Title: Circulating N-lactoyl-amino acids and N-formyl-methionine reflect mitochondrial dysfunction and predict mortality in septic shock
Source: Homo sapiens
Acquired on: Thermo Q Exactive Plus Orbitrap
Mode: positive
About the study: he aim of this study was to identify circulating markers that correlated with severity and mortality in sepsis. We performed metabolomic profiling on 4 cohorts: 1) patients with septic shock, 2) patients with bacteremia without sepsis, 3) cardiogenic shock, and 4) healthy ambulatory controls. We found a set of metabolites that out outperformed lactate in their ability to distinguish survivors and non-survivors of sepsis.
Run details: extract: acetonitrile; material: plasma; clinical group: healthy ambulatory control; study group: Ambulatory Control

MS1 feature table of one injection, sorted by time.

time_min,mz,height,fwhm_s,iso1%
8.56,176.141,5.5e4,11,-
8.77,177.087,9.2e5,59,-
8.79,130.050,7.4e5,114,-
8.79,104.071,3.8e5,408,-
8.79,189.087,1.6e5,92,-
8.79,298.188,6.6e4,14,-
8.79,187.071,4.3e4,69,-
8.94,227.064,4.8e4,121,-
8.96,159.149,1.0e5,29,-
8.96,124.039,4.6e4,9,-
8.96,521.964,4.4e4,73,-
8.98,128.954,3.9e5,10,-
8.98,198.037,3.4e4,119,-
9.00,331.054,5.0e5,67,12
9.00,363.036,1.4e5,55,13
9.00,405.947,1.3e5,71,-
9.00,734.975,1.0e5,53,-
9.00,365.996,8.1e4,55,-
9.00,788.989,6.4e4,47,39
9.00,390.976,6.2e4,75,-
9.00,345.017,3.7e4,59,-
9.00,192.033,3.7e4,76,-
9.02,315.065,1.6e5,50,-
9.02,503.924,5.1e4,76,-
9.06,178.090,7.7e4,107,-
9.06,315.105,4.9e4,62,-
9.09,348.014,1.0e5,57,-
9.09,315.095,1.0e5,43,-
9.09,525.906,2.9e4,86,-
9.13,344.014,3.3e5,57,-
9.13,443.986,2.7e5,68,16
9.13,214.032,2.4e5,98,7
9.13,302.020,2.1e5,55,10
9.13,160.060,1.2e5,68,-
9.13,691.011,8.0e4,45,33
9.13,509.932,7.9e4,99,-
9.13,445.969,6.3e4,75,-
9.13,247.093,4.5e4,57,-
9.15,389.973,5.0e5,75,-
9.15,128.954,3.8e5,15,-
9.15,465.968,3.1e5,76,13
9.15,487.950,2.0e5,77,-
9.15,383.965,1.7e5,67,-
9.15,712.993,1.5e5,50,32
9.15,708.038,1.1e5,42,-
9.15,810.970,6.3e4,52,35
9.15,756.957,6.1e4,52,32
9.15,471.977,6.0e4,81,-
9.15,423.986,4.3e4,71,-
9.15,387.978,4.3e4,54,-
9.15,393.057,4.2e4,57,-
9.15,381.986,4.1e4,54,-
9.15,87.046,3.8e4,5,-
9.15,735.979,3.6e4,55,-
9.15,230.006,3.3e4,86,-
9.15,78.768,3.0e4,98,-
9.15,750.949,3.0e4,55,-
9.15,171.077,2.9e4,133,-
9.17,324.002,1.1e5,68,-
9.17,132.077,3.0e4,42,-
9.23,236.096,1.1e5,75,-
9.23,148.061,7.6e4,71,-
9.23,205.082,5.4e4,43,-
9.23,87.046,3.1e4,6,-
9.23,369.997,3.0e4,59,-
9.23,298.052,2.9e4,100,-
9.25,585.928,3.9e4,76,-
9.38,128.954,3.9e5,11,-
9.38,317.085,3.3e5,67,11
9.38,89.035,1.5e5,468,-
9.38,295.102,6.9e4,54,-
9.38,543.946,4.4e4,91,-
9.38,832.952,3.0e4,58,-
9.38,488.953,2.9e4,71,-
9.44,467.951,4.2e4,80,-
9.46,475.014,4.0e4,19,-
9.51,87.046,3.9e4,25,-
9.53,565.927,6.0e4,99,-
9.53,474.763,3.7e4,20,-
9.55,128.954,4.2e5,8,-
9.55,124.039,4.0e4,13,-
9.65,103.123,3.3e4,64,-
9.74,124.039,3.5e4,5,-
9.80,128.954,4.8e5,15,-
9.91,128.954,5.6e5,9,-
10.06,119.090,9.1e4,459,-
10.13,88.076,5.3e5,229,-
10.15,128.954,6.1e5,13,-
10.30,361.020,3.6e4,111,-
10.67,128.954,6.2e5,61,-
10.80,168.946,4.3e4,163,-
10.86,142.939,2.9e4,168,-
10.93,257.074,6.3e4,128,-
10.93,124.938,3.5e4,195,-
11.06,278.881,3.8e4,157,-
11.06,284.889,3.7e4,133,-
11.08,142.948,9.0e5,221,-
11.10,154.061,4.3e4,249,-
11.14,242.907,7.1e4,178,-
11.17,262.907,1.6e5,152,-
11.17,158.922,1.0e5,209,-
11.19,360.858,3.5e4,151,-
11.21,298.903,6.3e4,265,-
11.21,322.873,3.4e4,141,-
11.23,236.899,6.1e4,193,-
11.27,240.925,3.6e4,176,-
11.30,128.954,4.9e5,27,-
11.58,380.859,3.4e4,103,-
11.58,87.046,3.0e4,9,-
11.60,220.925,3.4e5,227,-
11.60,114.066,1.8e5,31,-
11.60,340.884,7.2e4,169,-
11.62,240.990,4.8e4,205,-
11.99,114.066,1.7e5,12,-
11.99,300.892,1.4e5,184,-
12.10,128.954,3.4e5,77,-
12.12,114.066,1.5e5,7,-
12.19,114.066,1.6e5,13,-
12.21,156.077,7.3e5,21,-
12.27,200.997,3.1e4,242,-
12.36,87.046,3.0e4,73,-
12.38,88.076,4.9e5,33,-
12.38,188.176,3.7e4,60,-
12.38,216.020,3.6e4,134,-
12.58,230.990,6.5e4,151,-
12.60,114.066,1.6e5,12,-
12.97,114.066,1.7e5,17,-
13.08,114.066,1.5e5,9,-
13.10,288.196,5.4e4,110,-
13.24,214.090,2.9e5,108,13
13.24,203.053,5.7e4,106,-
13.24,137.133,4.7e4,101,-
13.24,209.073,4.6e4,93,-
13.24,150.086,3.0e4,286,-
13.26,198.944,3.2e5,116,-
13.26,186.107,4.7e4,117,-
13.26,169.047,4.6e4,93,-
13.28,156.027,4.1e4,145,-
13.35,114.066,1.6e5,14,-
13.37,144.066,6.5e4,349,-
13.50,132.075,5.0e4,125,-
13.52,215.016,4.6e5,171,-
13.52,176.962,3.1e5,126,-
13.52,157.975,4.2e4,106,-
13.52,85.028,3.8e4,109,-
13.54,84.044,3.8e5,177,-
13.54,135.081,2.1e5,152,-
13.54,119.086,2.0e5,153,-
13.54,114.066,1.6e5,18,-
13.54,126.055,1.1e5,181,-
13.54,276.921,9.6e4,204,-
13.54,168.096,8.7e4,407,-
13.54,100.039,8.0e4,217,-
13.54,124.039,6.4e4,246,-
13.54,118.050,4.4e4,106,-
13.56,106.068,6.8e4,173,-
13.56,103.050,5.2e4,186,-
13.56,129.055,3.8e4,79,-
13.59,210.061,6.3e4,83,-
13.59,122.060,4.2e4,105,-
13.61,180.087,1.1e5,203,-
13.63,254.939,5.9e4,178,-
13.72,76.039,4.2e4,105,-
13.83,290.906,9.6e4,83,-
13.85,162.076,1.3e5,502,-
13.91,88.058,1.3e5,118,-
13.91,162.024,3.0e4,63,-
13.94,114.066,1.6e5,11,-
13.94,235.061,3.7e4,133,-
13.94,138.058,3.0e4,354,-
13.94,185.092,2.9e4,180,-
14.00,156.077,4.1e5,5,-
14.00,121.032,3.9e4,70,-
14.02,316.979,6.5e4,90,-
14.02,220.991,5.6e4,59,-
14.02,175.985,3.4e4,92,-
14.05,161.024,6.1e5,64,4
14.05,254.975,4.2e5,67,-
14.05,274.932,1.4e5,75,-
14.05,224.965,1.3e5,74,-
14.05,240.998,1.1e5,64,-
14.05,209.990,1.1e5,75,13
14.05,168.998,9.9e4,64,-
14.05,210.988,9.1e4,74,-
14.05,286.968,5.5e4,88,-
14.05,256.973,5.0e4,68,-
14.05,113.060,4.9e4,81,-
14.05,108.044,4.6e4,156,-
14.05,279.030,4.3e4,90,-
14.05,261.088,4.2e4,105,-
14.05,317.942,4.2e4,25,-
14.05,81.070,4.0e4,117,-
14.05,79.021,3.9e4,170,-
14.05,572.236,3.8e4,101,-
14.05,255.974,3.8e4,50,-
14.05,131.070,3.7e4,64,-
14.05,332.953,3.2e4,98,-
14.07,96.995,7.4e4,67,-
14.07,312.987,3.5e4,30,-
14.09,165.055,4.7e4,9,-
14.09,183.063,3.0e4,52,-
14.11,156.077,4.2e5,7,-
14.11,199.009,1.9e5,71,-
14.11,313.983,1.4e5,37,17
14.11,174.973,1.4e5,64,-
14.11,317.172,1.0e5,10,-
14.11,501.199,6.6e4,124,-
14.11,333.146,5.1e4,8,-
14.11,247.061,3.2e4,82,-
14.13,318.939,1.6e5,42,19
14.13,240.000,1.6e5,63,17
14.13,295.191,1.3e5,7,-
14.13,216.036,4.5e4,67,-
14.13,99.044,4.3e4,118,-
14.15,231.066,6.0e5,23,6
14.15,191.073,3.9e5,22,7
14.15,189.058,3.8e5,17,8
14.15,165.021,1.6e5,22,-
14.15,167.037,1.2e5,22,-
14.15,101.035,1.0e5,418,-
14.15,247.040,8.2e4,37,-
14.15,219.069,4.6e4,22,-
14.15,143.070,4.6e4,91,-
14.15,177.058,2.9e4,30,-
14.18,229.050,7.2e5,18,6
14.18,194.118,3.8e5,18,13
14.18,245.024,8.5e4,33,-
14.18,101.060,5.1e4,133,-
14.18,222.113,3.3e4,17,-
14.18,382.200,2.9e4,72,-
14.20,259.061,1.4e5,57,-
14.20,299.258,9.2e4,5,-
14.20,134.118,7.8e4,23,-
14.20,265.027,4.6e4,13,-
14.20,431.165,3.7e4,81,-
14.20,153.077,3.2e4,38,-
14.20,256.118,3.0e4,25,-
14.22,172.133,1.5e5,9,-
14.22,185.081,1.1e5,14,-
14.22,202.108,6.8e4,20,-
14.22,321.240,5.5e4,5,-
14.24,288.004,9.3e4,49,-
14.24,120.011,9.2e4,106,-
14.24,217.107,9.1e4,17,-
14.24,223.064,8.9e4,9,-
14.24,126.066,8.4e4,30,-
14.24,197.989,8.3e4,44,-
14.24,108.056,7.8e4,17,-
14.24,109.101,6.5e4,14,-
14.24,192.088,6.1e4,22,-
14.24,186.149,5.9e4,8,-
14.24,155.107,4.4e4,14,-
14.24,161.081,4.4e4,71,-
14.24,221.090,3.6e4,60,-
14.24,124.051,3.2e4,60,-
14.24,200.059,3.0e4,90,-
14.26,120.056,2.4e5,14,-
14.26,316.188,2.4e5,6,16
14.26,329.005,1.2e5,8,-
14.26,200.165,1.1e5,6,-
14.26,220.133,7.7e4,8,-
14.26,339.264,7.6e4,5,-
14.26,173.082,6.5e4,13,-
14.26,332.162,6.2e4,6,-
14.26,95.086,5.1e4,25,-
14.26,159.067,4.5e4,13,-
14.26,297.083,3.5e4,6,-
14.26,149.060,2.9e4,8,-
14.28,214.180,1.2e5,6,-
14.28,327.008,1.1e5,9,-
14.28,163.075,5.3e4,8,-
14.28,294.206,5.1e4,6,-
14.28,98.984,4.0e4,9,-
14.28,239.128,3.9e4,6,-
14.28,331.002,3.8e4,8,-
14.28,354.285,3.7e4,6,-
14.31,228.196,3.2e5,8,15
14.31,174.078,9.7e4,13,-
14.31,128.107,9.5e4,51,-
14.31,149.082,7.3e4,13,-
14.31,399.251,7.0e4,8,-
14.31,135.067,6.1e4,18,-
14.31,158.154,6.0e4,9,-
14.31,143.118,5.8e4,13,-
14.31,137.071,5.6e4,19,-
14.31,136.076,5.0e4,223,-
14.31,227.175,4.6e4,13,-
14.31,148.087,4.3e4,22,-
14.31,163.098,4.1e4,14,-
14.31,250.178,3.4e4,5,-
14.31,211.169,3.4e4,6,-
14.31,227.201,3.2e4,9,-
14.33,149.024,5.2e5,9,10
14.33,279.159,2.7e5,8,15
14.33,91.054,2.2e5,12,-
14.33,415.212,1.4e5,8,28
14.33,134.071,1.4e5,14,-
14.33,205.086,1.3e5,10,-
14.33,262.238,1.2e5,8,-
14.33,432.238,1.2e5,8,26
14.33,288.253,1.1e5,9,-
14.33,258.243,7.4e4,8,-
14.33,199.169,6.0e4,12,-
14.33,199.002,5.5e4,153,-
14.33,473.265,5.5e4,8,-
14.33,96.056,5.4e4,18,-
14.33,136.087,5.0e4,14,-
14.33,179.118,5.0e4,10,-
14.33,111.067,4.2e4,25,-
14.33,304.248,3.8e4,21,-
14.33,107.070,3.7e4,12,-
14.33,282.048,3.7e4,55,-
14.33,177.077,3.6e4,14,-
14.33,146.071,3.4e4,13,-
14.33,200.201,3.4e4,6,-
14.33,310.235,3.0e4,5,-
14.33,144.056,2.9e4,10,-
14.35,290.269,7.7e5,8,18
14.35,313.144,5.5e5,9,18
14.35,110.071,2.7e5,62,-
14.35,430.162,1.8e5,116,-
14.35,297.022,9.0e4,61,-
14.35,228.232,8.7e4,9,-
14.35,353.266,7.3e4,8,-
14.35,269.248,4.0e4,6,-
14.35,255.232,3.4e4,10,-
14.35,336.326,3.2e4,6,-
14.35,359.025,3.1e4,55,-
14.37,281.048,4.3e5,60,-
14.37,263.056,2.3e5,122,-
14.37,263.038,1.8e5,53,-
14.37,256.264,1.7e5,6,18
14.37,282.279,1.4e5,8,-
14.37,318.300,8.2e4,6,-
14.37,528.198,4.4e4,77,-
14.37,309.986,4.0e4,47,-
14.37,352.321,3.9e4,6,-
14.37,279.012,3.9e4,78,-
14.37,554.176,3.7e4,8,-
14.37,353.027,3.0e4,53,-
14.39,381.298,5.5e4,9,-
14.39,217.083,4.1e4,17,-
14.41,125.107,1.3e5,9,-
14.41,198.185,3.5e4,12,-
14.46,156.077,2.9e5,6,-
14.46,142.123,1.0e5,18,-
14.46,172.170,8.7e4,5,-
14.46,258.279,8.1e4,9,-
14.46,156.138,4.1e4,19,-
14.46,184.170,2.9e4,9,-
14.48,122.097,5.6e5,8,9
14.50,218.936,3.3e4,312,-
14.52,274.274,1.7e5,6,16
14.54,246.243,2.6e5,5,14
14.57,242.973,4.2e4,61,-
14.59,339.038,9.7e4,44,-
14.59,218.212,5.2e4,6,-
14.59,337.049,4.3e4,32,-
14.59,361.020,2.9e4,47,-
14.61,139.123,1.0e5,8,-
14.65,216.099,4.7e4,13,-
14.67,346.310,8.3e4,6,-
14.70,156.077,2.5e5,12,-
14.70,261.077,1.3e5,66,-
14.70,304.300,1.3e5,8,21
14.70,348.326,1.2e5,6,-
14.70,223.045,1.1e5,65,-
14.70,315.068,6.7e4,35,-
14.70,219.174,5.0e4,6,-
14.70,332.331,4.7e4,12,-
14.70,454.162,3.0e4,62,-
14.70,233.201,2.9e4,8,-
14.70,403.151,2.9e4,78,-
14.72,230.248,3.9e5,6,15
14.72,97.076,9.9e4,30,-
14.72,242.284,5.8e4,6,-
14.72,282.206,3.7e4,5,-
14.74,396.916,1.1e5,48,28
14.74,270.279,4.8e4,6,-
14.74,228.269,3.4e4,6,-
14.74,446.136,3.2e4,100,-
14.76,156.077,2.4e5,22,-
14.76,277.072,6.0e4,70,-
14.76,387.128,3.4e4,64,-
14.78,359.124,4.0e5,70,15
14.78,224.095,1.7e5,56,-
14.78,202.217,1.6e5,6,-
14.78,391.961,9.0e4,45,26
14.78,457.161,7.4e4,68,-
14.78,329.030,4.1e4,53,-
14.78,272.295,3.9e4,6,-
14.78,305.045,3.7e4,78,-
14.78,345.098,3.6e4,73,-
14.80,174.185,4.3e4,12,-
14.80,205.170,3.7e4,13,-
14.87,375.098,7.6e4,68,-
14.87,291.087,4.6e4,68,-
14.89,303.087,5.5e4,66,-
14.91,191.154,1.4e5,16,-
14.93,165.139,8.5e4,9,-
14.93,292.127,3.6e4,69,-
14.95,630.549,3.1e4,16,-
15.02,177.139,2.0e5,12,10
15.02,185.165,3.7e4,8,-
15.04,137.107,3.0e5,13,9
15.04,120.081,2.1e5,13,8
15.06,474.894,3.1e4,32,-
15.11,136.112,4.8e4,8,-
